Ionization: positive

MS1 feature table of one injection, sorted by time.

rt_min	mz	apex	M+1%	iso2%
4.15	310.045	2.8e1	-	-
4.15	1185.230	2.7e1	-	-
4.15	331.061	1.1e1	-	-
4.16	610.265	3.2e1	-	-
4.16	1693.439	2.8e1	-	-
4.16	331.562	1.6e1	-	-
4.17	665.079	3.9e1	-	-
4.19	611.163	4.6e1	-	-
4.19	145.937	1.5e1	-	-
4.19	142.969	1.1e1	-	-
4.20	111.987	1.3e1	-	-
4.21	186.962	2.9e1	-	-
4.21	182.985	1.9e1	-	-
4.22	757.226	2.9e1	-	-
4.22	177.063	2.1e1	-	-
4.23	149.958	5.1e0	-	-
4.25	201.012	2.6e1	-	-
4.26	100.513	8.1e0	-	-
4.28	529.051	3.7e1	-	-
4.29	102.094	2.5e1	-	-
4.29	648.573	2.0e1	-	-
4.29	618.145	1.8e1	-	-
4.29	601.046	1.4e1	-	-
4.30	102.096	2.3e1	-	-
4.34	611.168	3.1e1	-	-
4.35	142.969	1.1e1	-	-
4.36	201.016	2.6e1	-	-
4.38	406.063	3.7e1	-	-
4.38	779.177	3.3e1	-	-
4.38	171.995	8.0e0	-	-
4.39	182.987	2.2e1	-	-
4.40	771.205	3.1e1	-	-
4.41	559.058	3.0e1	-	-
4.41	1412.377	2.7e1	-	-
4.41	842.120	2.4e1	-	-
4.41	1545.423	6.1e0	-	-
4.42	786.198	3.1e1	-	-
4.43	652.123	1.6e1	-	-
4.43	576.151	1.0e1	-	-
4.44	803.226	1.4e1	-	-
4.46	155.003	4.1e1	-	-
4.46	102.094	2.7e1	-	-
4.46	186.967	2.9e1	-	-
4.46	158.003	9.5e0	-	-
4.46	169.980	9.1e0	-	-
4.47	579.182	4.1e1	-	-
4.49	611.156	2.5e1	-	-
4.50	209.089	5.1e0	-	-
4.51	483.251	3.4e1	-	-
4.51	129.957	7.1e0	-	-
4.52	682.148	2.2e1	-	-
4.52	374.241	1.4e1	-	-
4.52	737.426	1.3e1	-	-
4.52	149.959	5.1e0	-	-
4.52	626.195	4.3e1	-	-
4.53	186.963	2.6e1	-	-
4.53	111.525	7.1e0	-	-
4.53	201.122	6.7e0	-	-
4.54	579.173	3.6e1	-	-
4.55	183.990	5.1e0	-	-
4.56	578.154	1.2e1	-	-
4.57	130.971	4.7e1	-	-
4.57	236.948	8.1e0	-	-
4.58	536.226	1.3e1	-	-
4.59	579.205	1.1e1	-	-
4.60	611.163	1.8e1	-	-
4.60	143.962	1.4e1	-	-
4.61	130.969	4.1e1	-	-
4.61	115.973	1.3e1	-	-
4.62	201.010	3.2e1	-	-
4.62	186.960	2.8e1	-	-
4.62	163.135	2.3e1	-	-
4.62	111.989	1.4e1	-	-
4.63	347.175	4.1e1	-	-
4.63	144.983	8.1e0	-	-
4.63	632.081	5.1e0	-	-
4.63	114.971	1.0e1	-	-
4.63	313.922	6.1e0	-	-
4.65	137.063	2.4e1	-	-
4.67	182.986	2.6e1	-	-
4.67	551.167	8.1e0	-	-
4.68	165.059	3.7e1	-	-
4.68	375.009	2.3e1	-	-
4.68	334.038	1.1e1	-	-
4.69	126.957	5.3e0	-	-
4.70	112.021	1.6e1	-	-
4.71	110.023	1.5e1	-	-
4.71	156.017	6.1e0	-	-
4.72	578.170	1.2e1	-	-
4.73	448.101	1.6e1	-	-
4.74	831.252	2.9e1	-	-
4.74	111.981	1.4e1	-	-
4.74	142.958	8.2e0	-	-
4.75	655.196	3.0e1	30	-
4.75	201.015	2.5e1	-	-
4.76	145.931	9.4e0	-	-
4.77	201.010	2.1e1	-	-
4.78	186.966	2.7e1	-	-
4.78	114.973	1.1e1	-	-
4.79	577.165	4.1e1	-	-
4.79	110.023	1.6e1	-	-
4.80	100.511	1.2e1	-	-
4.82	186.961	3.0e1	-	-
4.83	143.971	1.4e1	-	-
4.85	678.094	3.4e1	-	-
4.85	624.281	2.3e1	-	-
4.85	857.142	2.3e1	-	-
4.85	165.062	2.2e1	-	-
4.85	140.969	5.1e0	-	-
4.85	1571.440	2.9e1	-	-
4.87	648.083	4.1e1	-	-
4.87	770.220	3.8e1	-	-
4.87	798.168	3.4e1	50	-
4.87	1565.351	2.3e1	73	-
4.87	822.118	1.5e1	-	-
4.87	914.116	1.2e1	-	-
4.88	413.073	4.7e1	48	-
4.88	824.642	2.4e1	-	-
4.88	797.115	1.8e1	-	-
4.88	705.109	6.1e0	-	-
4.89	1627.345	7.1e0	-	-
4.90	624.294	1.9e1	-	-
4.90	139.969	1.3e1	-	-
4.90	140.969	5.1e0	-	-
4.90	159.976	7.0e0	-	-
4.91	201.014	2.7e1	-	-
4.91	142.963	1.2e1	-	-
4.93	143.962	1.0e1	-	-
4.94	102.095	3.0e1	-	-
4.96	567.182	2.0e1	-	-
4.97	184.985	8.3e0	-	-
4.98	186.963	4.1e1	-	-
4.98	112.516	5.1e0	-	-
4.99	802.241	1.2e1	-	-
5.00	117.962	1.3e1	-	-
5.00	111.522	1.1e1	-	-
5.01	182.984	2.8e1	-	-
5.03	624.286	2.8e1	-	-
5.03	209.155	2.6e1	-	-
5.03	701.177	1.5e1	-	-
5.03	158.005	1.3e1	-	-
5.03	661.165	6.3e0	-	-
5.04	594.276	4.2e1	-	-
5.05	569.319	2.5e1	-	-
5.06	112.964	1.3e1	-	-
5.07	611.217	1.1e1	-	-
5.07	184.991	1.0e1	-	-
5.07	111.519	6.1e0	-	-
5.07	258.883	5.1e0	-	-
5.09	117.938	5.1e0	-	-
5.11	552.264	2.3e1	-	-
5.11	115.968	1.9e1	-	-
5.12	163.063	1.0e1	-	-
5.13	112.022	1.7e1	-	-
5.14	787.207	3.7e1	-	-
5.14	182.983	2.3e1	-	-
5.15	130.971	4.7e1	-	-
5.15	358.261	7.1e0	-	-
5.16	158.008	1.4e1	-	-
5.16	117.967	8.1e0	-	-
5.18	191.147	5.1e0	-	-
5.18	149.953	7.1e0	-	-
5.18	182.187	5.1e0	-	-
5.19	655.215	1.7e1	-	-
5.22	201.010	2.7e1	-	-
5.22	357.138	2.3e1	-	-
5.22	156.970	1.1e1	-	-
5.23	100.509	1.1e1	-	-
5.23	155.004	4.5e1	-	-
5.23	186.962	2.6e1	-	-
5.23	169.976	1.9e1	-	-
5.23	550.259	1.3e1	-	-
5.25	165.988	6.1e0	-	-
5.28	451.999	1.3e1	-	-
5.29	589.090	2.8e1	-	-
5.29	525.130	3.2e1	-	-
5.29	546.055	2.0e1	-	-
5.29	1042.217	1.3e1	-	-
5.30	829.188	4.3e1	-	-
5.30	636.051	2.1e1	-	-
5.30	999.241	1.9e1	-	-
5.30	330.090	1.3e1	-	-
5.30	1009.206	1.2e1	-	-
5.30	594.062	7.1e0	-	-
5.31	633.082	3.2e1	-	-
5.31	201.015	2.8e1	-	-
5.31	955.266	2.4e1	-	-
5.31	587.064	9.1e0	-	-
5.32	508.110	2.2e1	-	-
5.32	111.517	5.5e0	-	-
5.34	114.981	1.1e1	-	-
5.34	801.221	7.1e0	-	-
5.36	195.144	2.2e1	-	-
5.37	241.898	1.1e1	-	-
5.37	112.518	5.1e0	-	-
5.38	111.988	1.9e1	-	-
5.40	520.234	2.1e1	-	-
5.40	112.967	1.3e1	-	-
5.40	159.965	7.4e0	-	-
5.40	126.957	6.1e0	-	-
5.41	185.989	1.7e1	-	-
5.43	465.221	9.1e0	-	-
5.44	139.961	1.0e1	-	-
5.44	159.980	6.1e0	-	-
5.44	236.169	5.1e0	-	-
5.45	186.964	2.6e1	-	-
5.45	149.025	7.1e0	-	-
5.45	115.967	1.9e1	-	-
5.45	158.006	1.3e1	-	-
5.45	143.963	1.1e1	-	-
5.47	201.012	2.9e1	-	-
5.48	100.513	1.6e1	-	-
5.49	184.992	1.2e1	-	-
5.49	747.194	5.1e0	-	-
5.50	744.220	4.4e1	-	-
5.50	169.985	1.7e1	-	-
5.51	185.993	1.9e1	-	-
5.51	829.212	9.1e0	-	-
5.51	771.208	2.1e1	-	-
5.51	714.195	1.5e1	-	-
5.51	514.155	9.1e0	-	-
5.51	588.073	8.1e0	-	-
5.53	182.989	3.1e1	-	-
5.53	491.124	2.0e1	-	-
5.53	139.970	1.5e1	-	-
5.55	186.963	3.3e1	-	-
5.55	835.274	1.3e1	-	-
5.56	169.978	1.5e1	-	-
5.56	102.094	3.3e1	-	-
5.56	111.525	1.0e1	-	-
5.56	184.991	5.3e0	-	-
5.57	114.974	9.8e0	-	-
5.57	100.012	6.1e0	-	-
5.58	158.006	1.2e1	-	-
5.58	142.968	1.1e1	-	-
5.59	130.970	4.2e1	-	-
5.59	169.978	1.5e1	-	-
5.59	236.168	5.1e0	-	-
5.63	111.987	2.2e1	-	-
5.63	185.990	1.7e1	-	-
5.63	114.970	1.6e1	-	-
5.64	169.983	1.8e1	-	-
5.65	721.266	6.2e0	-	-
5.67	110.021	2.0e1	-	-
5.67	112.972	1.0e1	-	-
5.69	567.168	4.2e1	-	-
5.69	112.020	2.4e1	-	-
5.69	142.964	1.6e1	-	-
5.70	493.136	2.3e1	-	-
5.70	741.208	1.3e1	-	-
5.70	111.520	7.4e0	-	-
5.71	258.888	7.1e0	-	-
5.72	186.963	3.2e1	-	-
5.72	771.228	3.0e1	-	-
5.76	155.002	3.9e1	-	-
5.76	213.154	3.7e1	-	-
5.76	115.966	1.4e1	-	-
5.76	145.937	1.2e1	-	-
5.76	140.997	1.0e1	-	-
5.76	111.527	7.1e0	-	-
5.77	331.088	2.0e1	-	-
5.78	111.984	1.7e1	-	-
5.79	186.967	3.0e1	-	-
5.80	156.988	1.3e1	-	-
5.80	140.965	6.6e0	-	-
5.81	112.959	9.0e0	-	-
5.81	112.517	5.1e0	-	-
5.84	111.520	6.4e0	-	-
5.86	112.965	1.5e1	-	-
5.86	139.994	1.3e1	-	-
5.88	111.524	7.1e0	-	-
5.89	154.998	3.2e1	-	-
5.89	139.045	2.1e1	-	-
5.89	233.989	1.6e1	-	-
5.89	171.153	8.1e0	-	-
5.89	201.016	2.9e1	-	-
5.89	232.985	1.3e1	-	-
5.90	115.965	2.2e1	-	-
5.90	121.032	2.0e1	-	-
5.92	831.235	7.1e0	-	-
5.94	112.019	2.6e1	-	-
5.94	111.988	2.7e1	-	-
5.96	1462.073	3.1e1	-	-
5.99	147.972	5.2e0	-	-
6.00	102.094	2.8e1	-	-
6.00	112.971	8.6e0	-	-
6.01	110.020	2.1e1	-	-
6.01	211.141	9.3e0	-	-
6.03	141.000	7.0e0	-	-
6.04	185.989	1.7e1	-	-
6.04	111.524	1.1e1	-	-
6.05	112.018	3.4e1	-	-
6.05	201.013	3.5e1	-	-
6.05	100.511	1.7e1	-	-
6.08	102.511	7.1e0	-	-
6.08	497.144	6.1e0	-	-
6.09	331.087	2.2e1	-	-
6.09	111.519	1.0e1	-	-
6.10	201.010	3.0e1	-	-
6.10	102.096	2.6e1	-	-
6.11	143.961	1.5e1	-	-
6.11	171.991	1.0e1	-	-
6.11	185.987	1.6e1	-	-
6.12	142.969	1.4e1	-	-
6.13	115.968	1.7e1	-	-
6.13	139.966	1.4e1	-	-
6.13	114.969	1.0e1	-	-
6.14	130.968	4.5e1	-	-
6.14	159.966	1.0e1	-	-
6.16	107.074	5.1e0	-	-
6.16	112.965	1.2e1	-	-
6.16	111.522	1.2e1	-	-
6.17	100.014	7.1e0	-	-
6.19	182.986	3.8e1	-	-
6.20	158.007	1.7e1	-	-
6.22	100.512	2.0e1	-	-
6.23	201.012	3.2e1	-	-
6.23	156.972	1.2e1	-	-
6.24	149.958	1.3e1	-	-
6.26	100.510	1.4e1	-	-
6.26	112.960	6.1e0	-	-
6.26	129.962	5.1e0	-	-
6.27	155.004	4.3e1	-	-
6.27	169.986	1.7e1	-	-
6.28	113.018	9.1e0	-	-
6.29	689.217	4.4e1	-	-
6.29	115.967	1.7e1	-	-
6.29	197.158	1.4e1	-	-
6.30	112.018	3.0e1	-	-
6.30	161.135	1.5e1	-	-
6.30	140.997	8.8e0	-	-
6.32	186.963	3.8e1	-	-
6.33	182.990	3.0e1	-	-
6.33	457.119	1.6e1	-	-
6.33	139.995	1.5e1	-	-
6.35	478.166	2.4e1	-	-
6.37	143.964	1.8e1	-	-
6.37	142.965	1.6e1	-	-
6.37	115.969	1.6e1	-	-
6.37	418.080	5.1e0	-	-
6.38	117.936	5.1e0	-	-
6.38	130.970	4.4e1	-	-
6.38	547.287	2.5e1	-	-
6.38	147.967	5.1e0	-	-
6.39	796.284	4.5e1	-	-
6.39	873.173	2.6e1	-	-
6.39	874.173	2.5e1	-	-
6.39	177.062	1.0e1	-	-
6.41	111.521	1.0e1	-	-
6.41	600.333	1.0e1	-	-
6.42	114.970	1.2e1	-	-
6.42	195.147	1.1e1	-	-
6.43	112.017	3.1e1	-	-
6.44	100.512	1.8e1	-	-
6.44	184.990	1.7e1	-	-
6.44	149.957	8.6e0	-	-
6.45	182.992	3.2e1	-	-
6.45	143.960	1.3e1	-	-
6.45	144.983	6.5e0	-	-
6.46	419.108	2.3e1	-	-
6.48	201.012	3.4e1	-	-
6.48	275.901	6.1e0	-	-
6.48	107.073	5.1e0	-	-
6.49	112.522	8.1e0	-	-
6.51	102.097	2.5e1	-	-
6.51	208.943	5.1e0	-	-
6.52	186.961	2.8e1	-	-
6.52	111.986	2.4e1	-	-
6.52	169.981	1.3e1	-	-
6.53	171.992	1.0e1	-	-
6.53	156.970	9.1e0	-	-
6.54	158.004	1.1e1	-	-
6.54	147.972	7.1e0	-	-
6.55	154.999	4.5e1	-	-
6.55	137.988	7.8e0	-	-
6.55	100.011	5.1e0	-	-
6.55	156.991	7.2e0	-	-
6.57	158.009	1.4e1	-	-
6.58	165.990	6.1e0	-	-
6.59	201.012	4.1e1	-	-
6.59	315.240	2.0e1	-	-
6.59	184.989	1.3e1	-	-
6.60	182.989	3.8e1	-	-
6.60	201.017	3.7e1	-	-
6.60	513.289	9.1e0	-	-
6.61	186.965	4.1e1	-	-
6.63	143.965	1.6e1	-	-
6.63	301.263	6.1e0	-	-
6.64	139.987	2.1e1	-	-
6.65	113.016	5.1e0	-	-
6.66	155.007	3.9e1	-	-
6.66	111.987	2.5e1	-	-
6.67	111.523	1.4e1	-	-
6.68	100.510	1.7e1	-	-
6.71	115.968	1.9e1	-	-
6.72	303.879	7.1e0	-	-
6.72	839.280	6.1e0	-	-
6.73	159.973	1.3e1	-	-
6.73	112.961	8.9e0	-	-
6.73	159.123	6.1e0	-	-
